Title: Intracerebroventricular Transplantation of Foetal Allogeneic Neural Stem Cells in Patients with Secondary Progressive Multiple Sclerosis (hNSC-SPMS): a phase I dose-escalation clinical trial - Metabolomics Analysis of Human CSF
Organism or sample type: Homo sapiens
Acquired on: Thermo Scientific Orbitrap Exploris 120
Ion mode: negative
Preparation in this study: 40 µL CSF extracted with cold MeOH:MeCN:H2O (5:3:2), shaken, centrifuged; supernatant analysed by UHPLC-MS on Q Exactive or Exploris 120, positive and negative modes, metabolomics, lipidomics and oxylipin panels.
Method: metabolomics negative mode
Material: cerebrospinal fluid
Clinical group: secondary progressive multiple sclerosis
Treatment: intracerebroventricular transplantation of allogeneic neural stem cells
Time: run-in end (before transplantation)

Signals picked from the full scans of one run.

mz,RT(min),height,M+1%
238.8916,3.81,7.0e4,-
320.8807,3.81,6.9e4,-
167.8367,3.81,6.8e4,-
96.9601,3.81,1.2e6,-
98.9720,3.81,9.3e5,-
278.8702,3.81,4.8e5,-
277.8744,3.81,4.7e5,7
178.9449,3.81,3.9e5,-
238.9120,3.81,2.1e5,-
96.9763,3.81,1.8e5,-
416.8143,3.81,1.8e5,-
156.9973,3.81,1.5e5,-
274.8793,3.81,1.5e5,-
311.1687,3.81,1.3e5,-
436.8205,3.81,1.2e5,-
516.9559,3.81,1.1e5,-
196.8854,3.81,9.7e4,-
133.0143,3.81,9.2e4,-
292.8994,3.81,7.4e4,-
356.8475,3.82,2.2e5,25
354.8518,3.82,2.0e5,23
236.9160,3.82,1.9e5,-
158.9931,3.82,1.2e5,-
290.9032,3.82,1.0e5,-
173.0091,3.82,9.6e4,-
575.1034,3.82,9.5e4,47
240.9081,3.82,9.2e4,-
143.1078,3.82,9.0e4,-
325.1845,3.82,8.4e4,-
164.8891,3.82,8.0e4,-
572.1037,3.82,7.5e4,-
256.9223,3.82,6.8e4,-
135.8948,3.82,6.7e5,-
257.1758,3.82,4.8e5,-
157.1234,3.82,4.0e5,11
137.8919,3.82,2.2e5,-
339.7963,3.82,1.7e5,-
204.9040,3.82,9.1e4,-
158.9254,3.82,7.2e4,-
240.8708,3.82,4.1e5,-
340.7960,3.82,3.3e5,20
160.8927,3.82,3.0e5,-
132.9002,3.82,2.8e5,-
337.7965,3.82,2.5e5,-
338.7953,3.82,2.5e5,-
156.8949,3.82,2.3e5,-
334.7975,3.82,2.1e5,17
172.9579,3.82,2.1e5,-
88.9881,3.82,2.0e5,-
161.8941,3.82,1.7e5,-
346.0558,3.82,1.3e5,-
162.8935,3.83,4.5e5,-
171.1391,3.83,4.3e5,11
159.8939,3.83,2.7e5,-
238.8701,3.83,2.7e5,-
237.8712,3.83,2.3e5,-
234.8722,3.83,2.2e5,-
158.8931,3.83,1.6e5,-
236.8705,3.83,1.5e5,-
242.8727,3.83,1.5e5,-
147.9465,3.83,1.6e5,-
149.9447,3.83,9.6e4,-
164.8955,3.84,1.6e5,-
239.8715,3.84,1.4e5,-
271.2279,3.84,1.1e5,-
352.8562,3.84,1.0e5,31
132.9294,3.84,2.0e5,-
269.2122,3.84,1.8e5,-
185.1547,3.84,1.1e5,-
818.5555,3.84,7.7e4,-
426.0222,3.84,7.5e4,-
130.9312,3.85,3.3e5,-
155.0018,3.85,5.9e5,-
80.9169,3.85,3.5e5,-
94.9806,3.85,3.2e5,-
116.9343,3.86,2.0e5,-
199.1704,3.86,2.0e5,-
114.9363,3.87,5.6e5,-
80.9169,3.87,3.5e5,-
195.9058,3.87,7.8e5,-
192.9114,3.87,2.9e5,-
253.2173,3.88,2.2e5,-
329.2698,3.88,1.7e5,26
339.0028,3.88,1.3e5,-
383.1895,3.89,4.7e5,21
118.9269,3.89,2.8e5,-
213.1860,3.89,1.2e5,-
225.1860,3.89,1.1e5,-
379.2521,3.89,8.5e4,-
96.9697,3.89,3.2e5,-
176.8953,3.89,9.5e4,-
93.0206,3.90,1.0e5,-
138.9105,3.90,6.9e4,-
227.2017,3.91,2.5e5,15
220.9136,3.91,1.6e5,-
272.8832,3.91,5.2e5,-
273.8831,3.91,1.1e5,-
196.9100,3.91,8.8e4,-
389.0765,3.91,7.9e4,39
78.9591,3.92,9.3e4,-
161.1004,3.93,1.4e5,-
118.9269,3.94,2.5e5,-
272.8202,3.94,9.4e4,27
174.8872,3.94,9.2e4,-
236.8874,3.94,6.9e4,-
264.9520,3.96,1.3e5,-
96.9697,3.97,3.4e5,-
118.9269,3.97,2.3e5,-
256.8463,3.98,5.1e5,-
257.8464,3.99,1.1e5,-
93.0207,3.99,1.1e5,-
196.8949,3.99,8.9e4,-
292.8367,3.99,9.0e4,26
316.8901,3.99,8.7e4,28
191.0197,4.00,4.9e5,-
294.8311,4.00,8.2e5,29
217.8539,4.00,3.5e5,8
214.8593,4.01,1.7e5,-
316.7790,4.01,1.2e5,-
236.8779,4.01,7.7e4,-
218.8519,4.02,9.1e4,17
78.9591,4.05,8.5e4,-
120.0316,4.06,2.1e5,-
65.0145,4.07,8.8e5,-
91.0302,4.07,8.8e4,-
93.0207,4.09,1.1e5,-
93.0207,4.13,9.5e4,-
96.9697,4.14,2.0e5,-
389.3088,4.14,1.4e5,-
178.9030,4.14,8.4e4,-
260.9061,4.15,6.8e4,-
270.9424,4.16,1.0e5,-
204.9706,4.16,2.2e5,-
120.0316,4.16,2.1e5,-
246.9812,4.16,1.8e5,-
352.9454,4.16,8.5e4,-
286.9737,4.17,1.2e5,-
181.0095,4.17,1.8e5,-
100.9857,4.17,1.1e5,-
232.9656,4.17,8.2e4,-
176.9837,4.17,8.2e4,-
310.9350,4.17,8.1e4,-
162.9601,4.18,8.1e4,-
156.9909,4.19,9.3e4,-
106.0411,4.20,1.5e5,-
93.0207,4.23,1.0e5,-
118.9269,4.23,1.4e5,-
126.9647,4.27,4.3e5,-
96.9697,4.28,1.8e5,-
126.9647,4.31,4.2e5,-
93.0207,4.32,1.1e5,-
126.9647,4.34,4.2e5,-
93.0207,4.36,9.8e4,-
96.9697,4.37,1.7e5,-
126.9647,4.41,4.1e5,-
93.0207,4.45,1.1e5,-
93.0207,4.50,9.8e4,-
96.9697,4.54,1.5e5,-
93.0207,4.56,1.1e5,-
118.9269,4.61,1.2e5,-
96.9697,4.62,1.4e5,-
93.0207,4.66,9.9e4,-
160.8927,4.67,1.3e5,-
98.0248,4.68,1.6e5,-
93.0207,4.68,1.0e5,-
93.0207,4.75,1.0e5,-
98.0248,4.77,1.6e5,-
93.0207,4.81,1.1e5,-
93.0207,4.84,9.9e4,-
93.0207,4.88,1.0e5,-
93.0207,4.95,9.9e4,-
